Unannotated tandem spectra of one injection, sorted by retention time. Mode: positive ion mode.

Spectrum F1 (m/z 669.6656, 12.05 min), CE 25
148.0758 100
180.8069 8
307.8691 7
353.8897 9
393.0587 10
522.5955 45

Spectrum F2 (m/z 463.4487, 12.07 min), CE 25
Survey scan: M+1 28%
115.8555 1
115.8649 1
407.3852 1
463.4486 100

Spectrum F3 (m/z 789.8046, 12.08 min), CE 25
184.0735 100
185.0774 5
789.8036 26

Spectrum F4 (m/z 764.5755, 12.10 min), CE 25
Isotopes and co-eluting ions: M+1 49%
102.1283 100

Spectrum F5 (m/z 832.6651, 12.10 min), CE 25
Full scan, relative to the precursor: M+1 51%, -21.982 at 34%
184.0741 1
208.1683 1
464.1796 1
652.6028 1
805.4877 1
816.4325 1
832.6639 100

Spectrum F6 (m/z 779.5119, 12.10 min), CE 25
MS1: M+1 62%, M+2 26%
126.8653 1
191.9267 1
257.1833 1
565.9622 1
779.5108 100

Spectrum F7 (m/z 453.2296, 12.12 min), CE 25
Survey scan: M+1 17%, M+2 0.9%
97.4848 6
102.1283 100

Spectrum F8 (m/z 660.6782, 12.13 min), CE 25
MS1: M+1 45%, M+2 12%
81.0709 1
139.0869 18
292.7577 1
297.1176 1
522.5990 8
524.8555 1
534.5961 2
591.6163 1
595.8137 1
660.6778 100

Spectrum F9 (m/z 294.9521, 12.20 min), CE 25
81.0709 33
90.9772 35
164.9202 71
170.1485 31
277.2148 44
278.8649 28
294.9525 100

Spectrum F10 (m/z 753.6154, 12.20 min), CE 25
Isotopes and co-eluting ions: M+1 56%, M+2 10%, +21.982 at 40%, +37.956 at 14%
97.4841 6
184.0736 100

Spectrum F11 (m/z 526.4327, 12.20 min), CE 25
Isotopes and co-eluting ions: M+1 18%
89.0603 100
109.0393 18
133.0858 99
145.8613 17
177.1131 19
203.8510 17
268.9512 16
327.2007 46
379.8200 18
481.4294 17

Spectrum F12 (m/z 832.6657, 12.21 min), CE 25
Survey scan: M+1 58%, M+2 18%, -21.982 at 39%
141.8316 2
184.0746 3
206.2556 2
254.1600 2
312.8282 2
393.1619 2
719.2390 2
729.4924 2
793.0668 2
832.6637 100

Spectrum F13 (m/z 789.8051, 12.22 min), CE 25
86.0972 4
184.0735 100
185.0766 5
789.8027 34

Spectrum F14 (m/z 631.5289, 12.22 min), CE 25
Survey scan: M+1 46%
76.0349 7
112.9539 6
142.8828 7
214.7688 7
262.2536 8
631.5285 100

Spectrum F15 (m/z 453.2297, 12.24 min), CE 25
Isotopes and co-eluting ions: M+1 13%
102.1283 100

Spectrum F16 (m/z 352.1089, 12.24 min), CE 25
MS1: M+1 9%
102.1283 100
177.1149 4

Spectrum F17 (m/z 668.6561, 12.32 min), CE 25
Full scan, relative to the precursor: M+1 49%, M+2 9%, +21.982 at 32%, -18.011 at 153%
140.8289 2
240.7428 2
311.2944 28
330.8556 3
384.3833 32
384.4271 3
413.9391 2
450.3329 3
602.0865 2
606.6216 7
668.6586 100

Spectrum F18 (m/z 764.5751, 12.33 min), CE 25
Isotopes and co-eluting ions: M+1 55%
102.1282 100

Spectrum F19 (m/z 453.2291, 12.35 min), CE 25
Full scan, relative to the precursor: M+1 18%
97.4807 8
102.1283 100

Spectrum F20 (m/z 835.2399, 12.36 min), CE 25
91.0580 56
167.0556 45
221.0842 21
225.0423 26
239.0948 74
240.0952 41
241.0923 26
285.0107 28
299.0619 75
300.0623 63
301.0603 43
355.0699 96
356.0706 97
357.0683 100
358.0679 49
359.0287 22
360.0298 27
361.0265 25

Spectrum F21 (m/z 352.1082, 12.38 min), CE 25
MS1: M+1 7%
97.4823 5
102.1283 100

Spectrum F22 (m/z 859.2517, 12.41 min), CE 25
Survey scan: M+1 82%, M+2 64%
85.0241 87
258.0825 77
557.3563 91
624.1269 100
758.2924 90

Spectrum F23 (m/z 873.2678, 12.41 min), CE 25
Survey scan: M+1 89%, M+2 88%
122.8386 80
227.7357 91
231.1254 94
296.9159 77
330.2694 79
594.1973 99
675.9172 100

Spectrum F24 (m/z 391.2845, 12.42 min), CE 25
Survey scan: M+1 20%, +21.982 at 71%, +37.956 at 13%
76.6169 20
97.4817 52
149.0231 100
157.2914 16
173.4573 16
214.5745 16
222.4093 19

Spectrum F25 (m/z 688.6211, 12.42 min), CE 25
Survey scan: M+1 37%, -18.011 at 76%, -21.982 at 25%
81.9241 8
89.0603 14
264.7927 7
265.2003 7
445.1187 7
579.9951 18
688.6229 100

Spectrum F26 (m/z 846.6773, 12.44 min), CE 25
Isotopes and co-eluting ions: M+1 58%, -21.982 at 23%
94.0695 3
94.0759 5
184.0735 33
661.6122 3
846.6802 100

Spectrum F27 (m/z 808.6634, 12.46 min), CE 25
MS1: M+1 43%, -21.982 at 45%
137.9079 2
168.0593 2
184.0748 6
321.2777 2
401.7376 2
492.0119 2
808.6646 100

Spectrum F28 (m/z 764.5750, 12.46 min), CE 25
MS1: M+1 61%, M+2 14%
102.1283 100

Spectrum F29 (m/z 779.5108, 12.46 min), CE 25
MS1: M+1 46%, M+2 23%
474.9218 2
519.0514 2
535.6627 2
544.8622 2
779.5104 100

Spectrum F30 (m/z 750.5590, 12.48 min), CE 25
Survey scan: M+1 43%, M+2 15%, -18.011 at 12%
88.1127 100
184.0739 10
579.7430 15

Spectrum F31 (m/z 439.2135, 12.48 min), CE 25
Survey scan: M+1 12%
88.1129 42
97.4841 13
102.1282 100
122.0245 5
250.3791 5

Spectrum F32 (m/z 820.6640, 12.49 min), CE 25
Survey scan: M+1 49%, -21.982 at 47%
163.8252 1
175.0371 1
184.0736 2
209.8721 1
230.7548 1
246.8422 1
252.7169 1
277.0020 1
327.9825 1
331.2260 1
637.8920 1
724.8840 1
820.6638 100

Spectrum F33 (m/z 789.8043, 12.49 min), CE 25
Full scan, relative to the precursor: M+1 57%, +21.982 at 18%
123.0923 8
184.0734 70
185.0774 7
194.1291 3
207.1598 11
208.1456 7
225.1715 7
565.6396 13
715.7137 11
789.8031 100

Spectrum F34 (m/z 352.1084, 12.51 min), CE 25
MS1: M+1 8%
102.1283 100
106.8580 4
293.2906 5

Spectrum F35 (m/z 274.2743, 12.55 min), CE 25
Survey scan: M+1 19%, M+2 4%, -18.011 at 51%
173.8678 2
274.2742 100

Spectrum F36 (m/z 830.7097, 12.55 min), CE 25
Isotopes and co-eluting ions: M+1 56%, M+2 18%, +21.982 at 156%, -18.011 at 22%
89.9243 8
127.9511 10
162.9832 9
184.0735 86
264.2686 19
282.2801 25
300.2901 20
368.3902 11
632.6342 16
650.6449 100
668.6497 23

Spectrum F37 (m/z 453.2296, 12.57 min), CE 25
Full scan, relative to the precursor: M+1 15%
102.1283 100

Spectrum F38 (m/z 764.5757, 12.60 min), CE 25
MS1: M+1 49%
102.1283 100

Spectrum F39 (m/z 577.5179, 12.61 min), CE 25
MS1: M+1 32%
154.1964 2
198.1395 3
405.9820 3
541.3675 3
556.9127 3
574.9489 3
577.5178 100

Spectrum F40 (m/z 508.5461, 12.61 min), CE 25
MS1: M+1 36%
101.0308 2
120.0400 2
135.9809 2
312.9375 2
450.0028 3
508.5460 100

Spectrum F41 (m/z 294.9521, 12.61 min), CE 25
90.9774 59
121.0639 48
146.8589 42
164.9202 50
277.2168 81
294.9529 100

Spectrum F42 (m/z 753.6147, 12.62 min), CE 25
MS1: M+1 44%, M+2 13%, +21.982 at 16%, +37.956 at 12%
184.0736 100
580.0040 8

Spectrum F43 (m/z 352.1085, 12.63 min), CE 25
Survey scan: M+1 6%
88.8884 5
102.1283 100
167.0536 5
169.0198 6
309.2747 6

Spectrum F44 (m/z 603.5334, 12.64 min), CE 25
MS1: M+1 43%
230.0419 3
339.9196 4
466.8635 3
603.5325 100

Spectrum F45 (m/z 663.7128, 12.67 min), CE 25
142.1226 14
383.1401 5
439.2025 25
495.2662 100
496.2722 5
522.5954 10
551.3289 66
552.3328 5
579.9839 7
607.3913 30
663.7147 41

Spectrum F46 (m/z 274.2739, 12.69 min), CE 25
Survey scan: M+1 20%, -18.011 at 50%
256.2640 3
274.2741 100

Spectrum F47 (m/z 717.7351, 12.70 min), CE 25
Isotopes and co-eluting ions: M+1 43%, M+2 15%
117.8482 6
125.1076 95
544.9545 6
574.7932 8
579.8956 9
579.9749 12
593.6338 100
674.6868 10
676.4943 6
717.7288 15

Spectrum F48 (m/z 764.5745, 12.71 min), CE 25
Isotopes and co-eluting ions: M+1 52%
102.1282 100

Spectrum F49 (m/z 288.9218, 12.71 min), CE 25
90.9773 100
97.4849 7
220.9346 46

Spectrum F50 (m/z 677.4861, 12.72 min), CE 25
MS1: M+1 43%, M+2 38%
80.9486 100
97.1174 4
104.8886 4
546.2425 5
579.9434 13
619.5245 13

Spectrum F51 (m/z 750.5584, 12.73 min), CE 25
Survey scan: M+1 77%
88.1128 100
184.0735 7
709.3801 41

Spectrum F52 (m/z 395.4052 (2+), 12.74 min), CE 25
97.4819 43
131.5537 8
207.6119 8
255.0001 7
309.1341 7
337.8512 14
386.8913 100
387.3925 31
395.4057 99
513.3824 9
605.3608 8
710.4318 10

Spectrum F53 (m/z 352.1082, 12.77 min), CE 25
102.1283 100

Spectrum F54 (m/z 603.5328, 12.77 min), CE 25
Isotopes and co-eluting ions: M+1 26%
94.0575 5
331.0799 6
340.8264 6
353.1118 6
603.5319 100

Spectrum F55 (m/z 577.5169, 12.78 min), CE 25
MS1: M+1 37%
308.1153 8
333.7938 8
343.7921 7
577.5175 100

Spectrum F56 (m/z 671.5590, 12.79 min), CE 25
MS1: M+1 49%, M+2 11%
182.8124 2
229.7839 2
354.2285 2
631.3857 3
671.5566 100

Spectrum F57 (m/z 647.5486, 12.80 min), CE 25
147.1169 17
161.1327 5
161.8528 4
161.8682 9
189.1640 12
291.1143 13
347.1771 44
385.2295 16
403.2412 8
441.2920 100
591.3971 30
647.5473 42

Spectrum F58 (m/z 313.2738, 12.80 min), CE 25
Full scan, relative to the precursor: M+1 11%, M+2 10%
81.0709 54
87.5710 32
97.4816 100
205.5891 40
313.2727 100

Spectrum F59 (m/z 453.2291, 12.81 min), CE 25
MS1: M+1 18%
97.4800 9
102.1282 100

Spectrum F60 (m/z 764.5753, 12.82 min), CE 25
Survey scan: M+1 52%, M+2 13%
97.4846 4
102.1282 100

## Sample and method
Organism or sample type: Homo sapiens
Mass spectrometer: Thermo Q Exactive Orbitrap
Sample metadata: blank or medium control
Medium: DMEM with 10% fetal bovine serum
Genotype: control shRNA (shNC)
Strain: RCC4
Extract: methanol-chloroform lipid extraction
Material: renal cancer cells
Method: positive ion mode
Data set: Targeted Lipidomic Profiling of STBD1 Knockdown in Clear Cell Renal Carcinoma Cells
